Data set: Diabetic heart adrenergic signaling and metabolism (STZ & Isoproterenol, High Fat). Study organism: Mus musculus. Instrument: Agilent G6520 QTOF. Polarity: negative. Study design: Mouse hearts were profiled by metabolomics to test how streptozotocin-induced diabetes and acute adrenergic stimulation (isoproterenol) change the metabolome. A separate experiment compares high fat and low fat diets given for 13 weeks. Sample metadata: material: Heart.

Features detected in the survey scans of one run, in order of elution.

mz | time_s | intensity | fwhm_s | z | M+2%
208.072 | 1413 | 7.5e2 | 9 | - | -
408.286 | 1414 | 7.5e2 | 16 | - | -
268.902 | 1415 | 8.8e2 | 17 | - | -
233.042 | 1416 | 1.3e3 | 9 | - | -
98.953 | 1416 | 8.4e2 | 168 | - | -
330.923 | 1418 | 1.3e3 | 7 | - | -
275.219 | 1418 | 1.1e3 | 21 | - | -
423.279 | 1418 | 7.8e2 | 18 | - | -
435.284 | 1418 | 7.2e2 | 30 | - | -
439.877 | 1419 | 8.6e2 | 103 | - | -
442.870 | 1421 | 1.2e3 | 80 | - | -
365.895 | 1422 | 7.9e2 | 9 | - | -
268.901 | 1424 | 1.0e3 | 19 | - | -
500.840 | 1424 | 9.8e2 | 38 | - | -
358.881 | 1424 | 8.4e2 | 19 | - | -
233.044 | 1425 | 1.5e3 | 7 | - | -
176.927 | 1425 | 1.2e3 | 8 | - | -
390.252 | 1425 | 7.7e2 | 17 | - | -
247.045 | 1426 | 1.4e3 | 19 | - | -
578.814 | 1427 | 8.3e2 | 9 | - | -
408.284 | 1427 | 7.2e2 | 6 | - | -
294.891 | 1428 | 1.4e3 | 80 | - | -
358.883 | 1428 | 7.7e2 | 7 | - | -
146.028 | 1429 | 7.1e2 | 20 | - | -
456.834 | 1430 | 1.1e3 | 39 | - | -
398.862 | 1430 | 8.7e2 | 9 | - | -
116.929 | 1431 | 8.3e2 | 5 | - | -
1040.037 | 1432 | 9.0e2 | 214 | - | -
141.016 | 1432 | 7.8e2 | 58 | - | -
959.972 | 1433 | 9.3e2 | 129 | - | -
408.281 | 1433 | 7.1e2 | 28 | - | -
534.813 | 1434 | 1.1e3 | 23 | - | -
503.277 | 1437 | 8.6e2 | 59 | - | -
275.221 | 1438 | 1.3e3 | 38 | - | -
176.981 | 1438 | 7.7e2 | 7 | - | -
235.924 | 1442 | 1.1e3 | 26 | - | -
578.818 | 1442 | 7.8e2 | 35 | 1 | -
208.073 | 1442 | 7.7e2 | 17 | - | -
253.023 | 1442 | 7.6e2 | 14 | - | -
325.022 | 1442 | 7.4e2 | 38 | - | -
358.882 | 1443 | 1.1e3 | 100 | - | -
197.958 | 1443 | 8.1e2 | 112 | - | -
268.905 | 1444 | 1.1e3 | 12 | - | -
350.859 | 1445 | 1.3e3 | 14 | - | -
434.299 | 1445 | 7.3e2 | 16 | - | -
247.047 | 1447 | 1.2e3 | 14 | - | -
276.935 | 1447 | 1.1e3 | 5 | - | -
356.995 | 1447 | 7.4e2 | 59 | - | -
270.899 | 1448 | 8.1e2 | 13 | - | -
146.029 | 1448 | 7.5e2 | 24 | - | -
423.276 | 1449 | 7.7e2 | 32 | - | -
316.883 | 1450 | 8.1e2 | 14 | - | -
435.282 | 1450 | 7.2e2 | 7 | - | -
290.904 | 1451 | 1.1e3 | 60 | - | -
275.105 | 1451 | 1.0e3 | 61 | - | -
176.981 | 1451 | 7.8e2 | 27 | - | -
500.836 | 1452 | 9.0e2 | 18 | - | -
500.842 | 1453 | 9.2e2 | 28 | - | -
463.273 | 1453 | 8.1e2 | 29 | - | -
216.918 | 1453 | 7.7e2 | 97 | - | -
268.902 | 1454 | 9.8e2 | 24 | - | -
1122.018 | 1454 | 9.1e2 | 352 | - | -
390.253 | 1454 | 7.4e2 | 36 | - | -
317.889 | 1455 | 7.4e2 | 16 | - | -
365.890 | 1456 | 8.7e2 | 47 | - | -
188.941 | 1456 | 7.5e2 | 59 | - | -
313.909 | 1457 | 1.1e3 | 92 | - | -
434.299 | 1457 | 7.9e2 | 4 | - | -
475.843 | 1457 | 7.7e2 | 18 | - | -
489.279 | 1458 | 1.0e3 | 32 | - | -
177.041 | 1459 | 8.2e2 | 33 | - | -
254.963 | 1459 | 7.5e2 | 6 | - | -
192.070 | 1459 | 6.9e2 | 79 | - | -
275.109 | 1460 | 8.8e2 | 10 | - | -
316.886 | 1461 | 8.9e2 | 24 | - | -
332.915 | 1461 | 8.8e2 | 19 | - | -
776.109 | 1462 | 1.1e3 | 17 | - | -
134.973 | 1462 | 7.6e2 | 45 | - | -
325.018 | 1462 | 7.6e2 | 11 | - | -
744.084 | 1463 | 8.4e2 | 18 | - | -
290.899 | 1463 | 8.0e2 | 13 | - | -
463.275 | 1464 | 7.0e2 | 12 | - | -
387.552 | 1465 | 1.2e3 | 15 | - | -
235.921 | 1465 | 7.7e2 | 8 | - | -
423.274 | 1466 | 9.5e2 | 22 | - | -
197.958 | 1466 | 7.2e2 | 31 | - | -
398.864 | 1468 | 1.5e3 | 247 | - | -
208.071 | 1468 | 7.2e2 | 23 | - | -
138.940 | 1469 | 1.1e3 | 90 | - | -
264.007 | 1469 | 1.1e3 | 20 | - | -
275.219 | 1469 | 1.0e3 | 9 | - | -
395.869 | 1470 | 1.4e3 | 152 | - | -
275.107 | 1470 | 1.0e3 | 38 | - | -
519.992 | 1470 | 1.0e3 | 9 | - | -
477.267 | 1470 | 8.1e2 | 35 | - | -
711.941 | 1470 | 8.0e2 | 131 | - | -
191.024 | 1470 | 6.9e2 | 12 | - | -
275.223 | 1471 | 1.1e3 | 29 | - | -
476.841 | 1471 | 1.0e3 | 15 | - | -
254.907 | 1471 | 7.8e2 | 18 | - | -
